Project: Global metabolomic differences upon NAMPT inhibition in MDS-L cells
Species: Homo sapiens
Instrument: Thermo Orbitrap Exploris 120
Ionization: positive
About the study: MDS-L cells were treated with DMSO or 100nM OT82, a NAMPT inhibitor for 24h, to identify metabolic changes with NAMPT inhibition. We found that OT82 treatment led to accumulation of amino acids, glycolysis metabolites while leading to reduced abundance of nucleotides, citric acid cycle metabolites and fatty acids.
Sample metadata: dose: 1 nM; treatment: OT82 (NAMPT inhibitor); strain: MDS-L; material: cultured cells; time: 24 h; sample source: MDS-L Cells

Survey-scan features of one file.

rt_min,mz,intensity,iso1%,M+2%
4.41,110.009,3.1e4,-,-
4.41,149.023,2.8e4,-,-
4.41,92.014,4.3e4,-,-
4.41,158.972,4.1e4,-,-
4.41,91.543,3.0e4,-,-
4.42,119.029,1.4e5,-,-
4.42,172.018,2.7e4,-,-
4.42,100.014,2.3e5,-,-
4.42,112.021,4.2e4,-,-
4.42,156.976,4.2e4,-,-
4.42,89.003,3.5e4,-,-
4.42,326.937,2.9e4,-,-
4.42,98.501,2.7e4,-,-
4.42,112.520,1.1e5,-,-
4.42,179.991,4.5e4,-,-
4.42,391.284,4.1e4,-,-
4.42,86.506,3.1e4,-,-
4.42,96.553,2.8e4,-,-
4.43,72.937,6.0e4,-,-
4.43,187.096,3.3e4,-,-
4.44,132.066,3.7e4,-,-
4.44,200.991,3.5e4,-,-
4.44,87.044,2.8e4,-,-
4.44,156.991,2.5e5,-,-
4.44,119.029,1.0e5,-,-
4.44,172.996,6.0e4,-,-
4.45,112.520,1.2e5,-,-
4.45,101.012,1.0e5,-,-
4.45,113.030,6.8e4,-,-
4.45,109.524,5.4e4,-,-
4.45,160.984,3.1e4,-,-
4.45,113.035,3.0e4,-,-
4.45,153.091,3.0e4,-,-
4.45,295.871,2.6e4,-,-
4.45,69.994,4.5e4,-,-
4.45,120.026,3.3e4,-,-
4.45,224.128,2.8e4,-,-
4.45,610.184,2.8e4,-,-
4.46,78.500,3.6e4,-,-
4.46,167.055,3.2e4,-,-
4.46,238.431,2.9e4,-,-
4.46,161.494,2.8e4,-,-
4.46,123.964,2.6e4,-,-
4.46,100.932,3.5e4,-,-
4.46,100.033,2.6e4,-,-
4.47,144.982,3.9e5,-,-
4.47,99.011,3.1e5,-,-
4.47,105.520,2.4e5,-,-
4.47,156.991,2.4e5,-,-
4.47,172.097,4.3e4,-,-
4.47,272.902,2.9e4,-,-
4.47,112.976,3.5e4,-,-
4.47,171.100,3.4e4,-,-
4.47,181.996,7.7e4,-,-
4.47,172.996,5.4e4,-,-
4.47,165.994,3.6e4,-,-
4.47,140.071,3.1e4,-,-
4.47,194.118,3.1e4,-,-
4.47,131.162,3.0e4,-,-
4.47,222.112,2.8e4,-,-
4.48,153.959,3.5e4,-,-
4.48,86.060,3.4e4,-,-
4.48,179.991,3.1e4,-,-
4.48,159.958,2.9e4,-,-
4.48,177.477,4.3e4,-,-
4.48,153.993,2.8e4,-,-
4.48,96.553,2.7e4,-,-
4.48,109.101,2.7e4,-,-
4.49,98.016,7.2e4,-,-
4.49,91.054,2.8e4,-,-
4.49,145.930,3.2e4,-,-
4.50,68.993,4.5e5,-,-
4.50,69.994,3.9e4,-,-
4.50,112.021,3.9e4,-,-
4.50,154.086,2.9e4,-,-
4.50,83.038,8.7e4,-,-
4.50,251.929,3.3e4,-,-
4.50,91.025,2.7e4,-,-
4.51,78.500,3.7e4,-,-
4.51,96.011,3.7e4,-,-
4.51,200.991,3.4e4,-,-
4.51,137.964,2.8e4,-,-
4.51,166.086,2.6e4,-,-
4.51,101.012,7.4e4,-,-
4.51,87.506,3.4e4,-,-
4.51,249.970,3.1e4,-,-
4.51,119.957,2.8e4,-,-
4.51,94.547,2.8e4,-,-
4.51,119.029,1.1e5,-,-
4.51,181.996,8.5e4,-,-
4.51,98.016,8.5e4,-,-
4.52,156.991,2.1e5,-,-
4.52,119.517,3.1e4,-,-
4.52,132.977,2.9e4,-,-
4.53,84.960,3.3e4,-,-
4.53,142.050,3.1e4,-,-
4.54,100.014,2.7e5,-,-
4.54,158.972,3.5e4,-,-
4.54,72.937,3.3e4,-,-
4.54,252.944,2.8e4,-,-
4.54,140.070,2.7e4,-,-
4.54,143.959,8.7e4,-,-
4.54,101.011,7.9e4,-,-
4.54,249.593,3.8e4,-,-
4.54,151.937,3.2e4,-,-
4.54,74.531,2.6e4,-,-
4.55,119.536,3.1e4,-,-
4.55,151.075,2.9e4,-,-
4.56,108.015,3.8e4,-,-
4.56,270.910,3.1e4,-,-
4.56,69.495,2.6e4,-,-
4.56,101.060,4.4e4,-,-
4.56,87.506,3.9e4,-,-
4.56,87.044,3.8e4,-,-
4.57,112.520,8.2e4,-,-
4.57,119.029,8.0e4,-,-
4.57,140.070,3.1e4,-,-
4.57,79.997,5.5e4,-,-
4.57,67.996,2.6e4,-,-
4.58,181.996,7.7e4,-,-
4.58,69.994,3.3e4,-,-
4.58,88.503,3.1e4,-,-
4.58,100.033,2.9e4,-,-
4.58,100.014,1.9e5,-,-
4.58,243.159,3.1e4,-,-
4.58,161.096,2.9e4,-,-
4.60,87.505,3.8e4,-,-
4.60,98.016,7.4e4,-,-
4.60,200.991,3.5e4,-,-
4.60,291.378,2.7e4,-,-
4.60,228.232,2.7e4,-,-
4.60,137.964,2.7e4,-,-
4.61,68.993,3.4e5,-,-
4.61,115.964,3.0e5,-,-
4.61,101.012,8.5e4,-,-
4.61,110.009,2.7e4,-,-
4.61,96.010,2.7e4,-,-
4.62,112.520,8.4e4,-,-
4.62,143.959,8.2e4,-,-
4.62,100.932,2.6e4,-,-
4.62,172.996,4.5e4,-,-
4.63,68.993,3.2e5,-,-
4.63,118.029,2.7e4,-,-
4.63,131.534,2.6e4,-,-
4.63,201.991,2.6e4,-,-
4.64,113.030,4.1e4,-,-
4.64,140.070,3.1e4,-,-
4.64,252.944,2.9e4,-,-
4.65,68.993,2.9e5,-,-
4.65,93.034,3.9e4,-,-
4.65,246.370,3.9e4,-,-
4.65,170.469,3.2e4,-,-
4.65,101.012,8.9e4,-,-
4.66,69.994,3.0e4,-,-
4.66,172.995,4.3e4,-,-
4.66,111.530,3.1e4,-,-
4.67,87.506,4.2e4,-,-
4.67,97.534,2.7e4,-,-
4.67,112.520,6.1e4,-,-
4.67,125.530,3.0e4,-,-
4.68,131.082,3.1e4,-,-
4.69,466.817,4.4e4,-,-
4.69,172.996,4.6e4,-,-
4.69,191.001,4.5e4,-,-
4.69,301.888,3.2e4,-,-
4.69,484.828,2.9e4,-,-
4.70,200.991,2.8e4,-,-
4.70,100.014,2.3e5,-,-
4.70,119.029,5.9e4,-,-
4.70,83.039,4.6e4,-,-
4.70,140.070,2.8e4,-,-
4.70,490.818,2.7e4,-,-
4.71,87.505,3.6e4,-,-
4.71,168.999,2.7e4,-,-
4.71,200.991,2.6e4,-,-
4.72,160.966,3.1e4,-,-
4.73,101.012,9.3e4,-,-
4.73,111.530,3.2e4,-,-
4.73,145.930,2.8e4,-,-
4.73,254.378,2.6e4,-,-
4.74,119.029,6.3e4,-,-
4.74,244.957,4.1e4,-,-
4.74,69.994,3.1e4,-,-
4.74,119.014,3.0e4,-,-
4.74,246.954,2.7e4,-,-
4.74,89.011,3.3e4,-,-
4.74,101.012,7.6e4,-,-
4.74,158.972,3.5e4,-,-
4.74,91.543,2.8e4,-,-
4.74,221.994,2.6e4,-,-
4.75,112.520,6.0e4,-,-
4.75,87.505,2.9e4,-,-
4.75,265.886,2.7e4,-,-
4.75,143.959,9.8e4,-,-
4.76,96.553,3.2e4,-,-
4.76,120.027,3.4e4,-,-
4.76,174.076,2.7e4,-,-
4.78,271.894,2.7e4,-,-
4.78,357.952,3.9e4,-,-
4.78,143.082,2.9e4,-,-
